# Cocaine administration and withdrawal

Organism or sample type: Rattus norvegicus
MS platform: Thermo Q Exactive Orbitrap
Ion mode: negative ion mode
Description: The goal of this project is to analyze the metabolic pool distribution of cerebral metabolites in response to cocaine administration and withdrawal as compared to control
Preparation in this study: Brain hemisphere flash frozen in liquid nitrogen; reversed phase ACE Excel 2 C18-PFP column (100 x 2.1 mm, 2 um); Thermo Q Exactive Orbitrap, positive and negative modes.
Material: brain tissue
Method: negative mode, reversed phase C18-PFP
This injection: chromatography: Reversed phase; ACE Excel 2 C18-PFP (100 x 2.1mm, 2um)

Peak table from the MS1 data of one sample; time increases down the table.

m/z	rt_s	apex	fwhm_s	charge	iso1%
986.3	356	7.6e3	4	-	-
669.5	356	6.1e3	12	-	-
918.2	357	2.3e4	12	-	-
698.6	357	1.8e4	7	1	64
950.4	357	1.5e4	4	-	-
954.2	357	1.2e4	4	-	-
797.9	357	1.1e4	2	1	72
478.5	357	1.1e4	3	-	-
541.9	357	1.0e4	2	-	-
921.4	357	1.0e4	2	-	-
909.6	357	9.9e3	4	-	-
800.7	357	9.6e3	4	-	-
879.5	357	9.4e3	3	-	-
772.5	357	9.0e3	2	-	-
743.6	357	8.5e3	7	-	-
770.6	357	8.1e3	2	-	-
839.8	357	7.8e3	4	-	-
563.6	357	7.4e3	7	-	-
969.8	357	7.0e3	9	1	91
851.4	357	2.7e4	4	-	-
408.6	357	2.3e4	3	-	-
672.7	357	2.2e4	25	-	-
926.3	357	1.6e4	5	-	-
689.6	357	1.5e4	9	-	-
595.1	357	1.3e4	11	-	-
405.5	357	1.3e4	10	-	-
945.2	357	1.1e4	5	-	-
610.7	357	1.1e4	3	-	-
923.5	357	1.1e4	6	-	-
732.6	357	9.7e3	5	-	-
973.7	357	9.0e3	9	-	-
505.5	357	8.6e3	5	-	-
327.5	357	8.1e3	2	-	-
771.6	357	6.8e3	3	-	-
970.4	357	6.7e3	3	-	-
855.5	358	2.3e4	4	-	-
896.5	358	1.9e4	3	-	-
758.6	358	1.8e4	3	-	-
925.2	358	1.6e4	3	-	-
806.8	358	1.6e4	6	-	-
869.3	358	1.5e4	7	-	-
693.6	358	1.3e4	20	-	-
812.6	358	1.0e4	5	-	-
737.5	358	7.5e3	6	-	-
769.3	358	7.4e3	6	-	-
840.8	358	7.0e3	5	-	-
474.5	358	6.5e3	3	-	-
179.0	358	6.3e3	5	-	-
750.7	358	6.0e3	8	-	-
429.4	358	6.0e3	3	-	-
952.3	358	6.0e3	2	-	-
299.3	358	2.5e4	2	-	-
398.8	358	2.0e4	7	-	-
842.5	358	1.3e4	2	-	-
681.6	358	1.2e4	3	-	-
360.4	358	1.1e4	9	-	-
686.7	358	1.0e4	2	-	-
976.3	358	9.5e3	5	1	91
853.7	358	9.2e3	4	-	-
407.4	358	7.1e3	8	-	-
652.6	358	6.4e3	3	-	-
313.2	358	5.7e3	7	-	-
764.7	358	5.6e3	3	-	-
903.9	358	2.1e4	4	-	-
355.4	358	1.8e4	2	-	-
893.9	358	1.3e4	3	-	-
423.4	358	1.2e4	7	-	-
476.5	358	1.0e4	11	-	-
145.0	358	9.9e3	4	-	-
364.4	358	9.6e3	4	-	-
604.8	358	8.9e3	3	-	-
974.0	358	8.8e3	11	-	-
987.6	358	8.3e3	4	-	-
598.5	358	7.0e3	4	-	-
665.8	359	2.4e4	4	-	-
639.3	359	1.9e4	5	-	-
129.0	359	1.9e4	29	-	-
829.6	359	1.8e4	7	-	-
906.1	359	1.5e4	3	-	-
523.4	359	1.3e4	15	-	-
159.0	359	1.1e4	2	-	-
411.6	359	9.1e3	4	-	-
794.5	359	7.8e3	2	-	-
671.8	359	7.4e3	6	-	-
462.6	359	7.1e3	2	-	-
457.5	359	5.8e3	3	-	-
932.3	359	3.3e4	4	-	-
821.5	359	3.3e4	4	-	-
638.0	359	2.6e4	2	-	-
955.2	359	1.9e4	8	1	89
942.7	359	1.6e4	7	-	-
595.5	359	1.5e4	5	-	-
867.8	359	1.2e4	2	-	-
700.7	359	1.1e4	13	-	-
979.4	359	1.0e4	8	-	-
744.9	359	7.5e3	5	-	-
986.8	359	7.0e3	13	-	-
746.6	359	7.0e3	7	-	-
804.1	359	5.9e3	5	-	-
386.9	359	5.7e3	4	-	-
911.9	360	3.4e4	3	1	70
810.5	360	2.3e4	4	1	53
452.5	360	1.9e4	3	-	-
892.9	360	1.3e4	3	-	-
400.5	360	1.2e4	2	-	-
435.4	360	9.9e3	2	-	-
371.2	360	8.7e3	5	-	-
683.7	360	8.4e3	3	-	-
994.8	360	7.6e3	3	-	-
623.6	360	7.5e3	3	-	-
780.7	360	6.3e3	4	-	-
679.6	360	6.0e3	3	-	-
395.9	360	3.4e4	2	-	-
631.7	360	1.5e4	5	-	-
981.6	360	1.2e4	7	-	-
678.2	360	1.2e4	2	-	-
395.3	360	1.2e4	4	-	-
731.6	360	1.1e4	13	1	66
712.7	360	9.3e3	1	-	-
384.6	360	7.7e3	3	-	-
437.3	360	7.1e3	5	-	-
617.5	360	6.2e3	3	-	-
894.6	361	2.3e4	5	-	-
690.5	361	1.9e4	23	-	-
929.2	361	1.6e4	5	-	-
650.8	361	1.1e4	8	-	-
985.8	361	1.0e4	11	-	-
657.6	361	9.0e3	5	-	-
566.4	361	8.5e3	5	-	-
705.4	361	8.1e3	8	-	-
524.4	361	7.3e3	4	-	-
165.1	361	6.7e3	15	-	-
989.1	361	6.7e3	2	-	-
972.6	361	1.3e4	4	-	-
711.6	361	9.7e3	8	-	-
670.9	361	9.3e3	2	-	-
924.9	361	8.9e3	4	-	-
881.0	361	8.8e3	5	-	-
946.0	361	7.8e3	4	1	81
448.4	361	2.4e4	4	-	-
406.6	361	1.4e4	9	-	-
158.1	361	9.6e3	2	-	-
805.0	361	9.3e3	3	-	-
535.4	361	8.5e3	7	-	-
197.1	361	6.2e3	7	-	-
730.5	361	5.9e3	6	-	-
958.9	362	2.3e4	7	-	-
957.2	362	2.2e4	7	-	-
930.5	362	1.5e4	3	-	-
651.3	362	1.1e4	3	-	-
704.7	362	1.0e4	3	-	-
970.7	362	9.7e3	3	-	-
907.3	362	9.2e3	11	-	-
328.5	362	8.9e3	3	-	-
506.5	362	6.2e3	10	-	-
801.7	362	5.9e3	3	-	-
870.4	362	3.3e4	17	-	-
912.2	362	2.4e4	3	-	-
932.9	362	2.2e4	10	-	-
897.2	362	2.0e4	3	-	-
855.5	362	1.9e4	5	-	-
791.6	362	1.6e4	2	-	-
979.0	362	1.2e4	2	-	-
908.2	362	1.2e4	7	-	-
828.7	362	1.1e4	3	-	-
811.7	362	1.0e4	1	-	-
562.6	362	7.6e3	8	-	-
988.8	362	7.2e3	3	-	-
781.8	362	7.1e3	5	-	-
694.3	362	6.9e3	7	-	-
495.5	362	5.9e3	3	-	-
911.4	363	2.1e4	7	-	-
325.3	363	1.7e4	3	-	-
854.4	363	1.6e4	4	-	-
635.9	363	1.6e4	8	-	-
327.4	363	1.5e4	4	-	-
925.5	363	1.4e4	4	-	-
674.8	363	1.3e4	16	-	-
693.4	363	1.2e4	3	1	43
758.0	363	1.1e4	3	-	-
798.7	363	9.3e3	4	1	69
964.3	363	9.1e3	5	-	-
922.3	363	7.2e3	3	-	-
970.1	363	6.7e3	5	-	-
341.3	363	5.9e3	5	-	-
869.7	363	2.7e4	6	-	-
894.2	363	2.2e4	4	-	-
687.4	363	1.9e4	19	-	-
910.5	363	1.9e4	3	-	-
676.1	363	1.3e4	4	-	-
666.8	363	1.3e4	3	-	-
507.6	363	9.5e3	9	-	-
775.6	363	8.8e3	6	-	-
372.6	363	7.1e3	4	-	-
329.3	363	3.0e4	6	-	-
668.4	363	1.4e4	3	-	-
939.3	363	1.1e4	3	-	-
343.4	363	1.0e4	6	-	-
797.6	363	1.0e4	2	-	-
793.6	363	7.0e3	7	-	-
